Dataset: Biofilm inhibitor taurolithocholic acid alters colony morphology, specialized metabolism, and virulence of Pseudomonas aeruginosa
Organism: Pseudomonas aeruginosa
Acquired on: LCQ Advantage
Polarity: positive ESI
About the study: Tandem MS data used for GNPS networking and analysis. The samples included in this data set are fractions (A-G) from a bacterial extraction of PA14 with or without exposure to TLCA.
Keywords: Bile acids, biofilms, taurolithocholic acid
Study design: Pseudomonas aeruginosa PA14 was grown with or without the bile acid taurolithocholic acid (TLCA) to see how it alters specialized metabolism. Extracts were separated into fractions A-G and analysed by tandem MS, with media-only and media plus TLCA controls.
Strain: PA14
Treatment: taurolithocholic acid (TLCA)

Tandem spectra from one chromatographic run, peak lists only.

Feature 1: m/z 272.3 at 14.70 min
[272.2, 100]  [271.2, 16]

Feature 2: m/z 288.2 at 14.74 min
[288.2, 100]  [172.2, 1]  [271.2, 1]

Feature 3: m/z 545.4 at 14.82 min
[344.4, 100]  [519.0, 87]  [252.3, 82]  [545.2, 55]  [322.5, 49]  [433.0, 48]  [528.3, 47]  [275.2, 43]  [286.1, 43]  [272.1, 28]  [460.8, 28]  [350.1, 28]  [495.5, 28]  [413.0, 23]  [457.1, 22]  [294.7, 21]  [236.5, 18]  [289.2, 16]  [504.0, 14]  [229.9, 12]  [260.3, 12]  [433.7, 11]  [442.1, 10]  [411.2, 10]  [527.3, 10]  [274.1, 8]  [474.9, 7]  [292.0, 3]

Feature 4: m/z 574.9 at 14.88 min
[288.2, 100]  [287.1, 30]  [286.2, 24]  [449.5, 7]  [526.0, 6]  [289.2, 5]  [479.2, 5]  [296.7, 4]  [369.5, 4]  [183.6, 4]  [463.0, 4]  [433.8, 4]  [502.9, 3]  [338.1, 3]  [494.0, 3]  [274.0, 3]  [427.5, 2]  [530.0, 2]  [270.3, 2]  [561.0, 2]  [416.1, 2]  [384.7, 2]

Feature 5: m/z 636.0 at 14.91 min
[534.4, 100]  [592.0, 94]  [535.1, 67]  [635.9, 66]  [622.1, 66]  [466.1, 61]  [578.1, 58]  [530.3, 55]  [590.0, 40]  [519.1, 36]  [593.0, 33]  [618.1, 33]  [431.4, 32]  [448.4, 30]  [517.3, 23]  [260.3, 23]  [279.8, 20]  [557.7, 19]  [522.7, 15]  [575.9, 13]  [426.7, 11]  [348.5, 10]  [288.2, 9]  [531.4, 5]

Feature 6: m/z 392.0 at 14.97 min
[149.0, 100]  [278.7, 71]  [166.8, 54]  [260.0, 10]  [260.7, 9]  [112.5, 4]  [150.0, 3]  [180.6, 3]  [279.9, 2]  [163.0, 2]

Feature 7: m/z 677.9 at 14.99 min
[387.5, 100]  [576.1, 55]  [631.0, 42]  [276.6, 32]  [677.9, 27]  [530.6, 27]  [380.9, 26]  [275.0, 24]  [668.8, 23]  [596.5, 18]  [521.9, 18]  [425.8, 17]  [576.9, 16]  [498.8, 13]  [484.0, 13]  [601.0, 13]  [532.2, 12]  [547.0, 11]  [605.2, 10]  [281.8, 10]  [369.2, 9]  [433.2, 9]  [440.9, 8]  [324.3, 6]  [655.5, 6]  [659.3, 5]  [335.2, 5]  [608.6, 4]

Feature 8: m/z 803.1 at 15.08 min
[641.0, 100]  [797.4, 60]  [655.0, 50]  [531.0, 36]  [774.5, 35]  [413.2, 33]  [424.7, 32]  [773.1, 32]  [757.7, 29]  [662.9, 29]  [735.8, 26]  [382.3, 23]  [444.4, 22]  [627.1, 22]  [366.2, 21]  [411.9, 20]  [538.8, 19]  [729.4, 18]  [783.7, 18]  [584.3, 17]  [618.5, 17]  [578.3, 17]  [690.8, 15]  [339.9, 13]  [429.8, 13]  [704.0, 12]  [430.6, 12]  [307.4, 12]

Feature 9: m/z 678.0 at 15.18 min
[367.8, 100]  [601.7, 51]  [678.4, 46]  [472.8, 38]  [384.0, 23]  [402.4, 22]  [335.4, 21]  [563.3, 21]  [531.4, 20]  [549.7, 20]  [614.7, 18]  [416.9, 18]  [559.8, 18]  [587.9, 14]  [613.1, 14]  [643.6, 14]  [606.3, 13]  [661.2, 13]  [527.0, 11]  [537.8, 11]  [510.8, 11]  [276.1, 10]  [574.0, 9]  [600.3, 8]  [650.9, 8]  [552.4, 8]  [631.2, 7]  [326.8, 6]

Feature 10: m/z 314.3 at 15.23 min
[314.2, 100]  [296.2, 13]  [162.0, 4]  [172.2, 4]  [297.3, 3]  [174.0, 3]  [216.2, 2]  [198.1, 2]  [200.1, 1]  [160.1, 1]  [159.1, 1]  [132.0, 1]  [230.2, 1]  [202.1, 1]  [217.3, 1]  [146.1, 1]  [184.1, 1]  [163.0, 1]  [203.1, 1]

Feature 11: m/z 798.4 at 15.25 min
[744.4, 100]  [798.5, 88]  [477.4, 63]  [775.4, 49]  [616.2, 46]  [574.9, 41]  [718.5, 37]  [596.6, 36]  [729.0, 35]  [307.0, 34]  [613.8, 26]  [650.5, 25]  [512.9, 25]  [592.8, 18]  [357.3, 18]  [499.1, 17]  [680.4, 15]  [686.4, 15]  [722.3, 13]  [343.1, 10]  [443.1, 7]

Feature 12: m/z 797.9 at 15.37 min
[778.2, 100]  [641.1, 82]  [329.2, 75]  [685.3, 60]  [613.9, 42]  [600.5, 22]  [457.1, 21]  [796.0, 18]  [505.4, 18]  [712.0, 17]
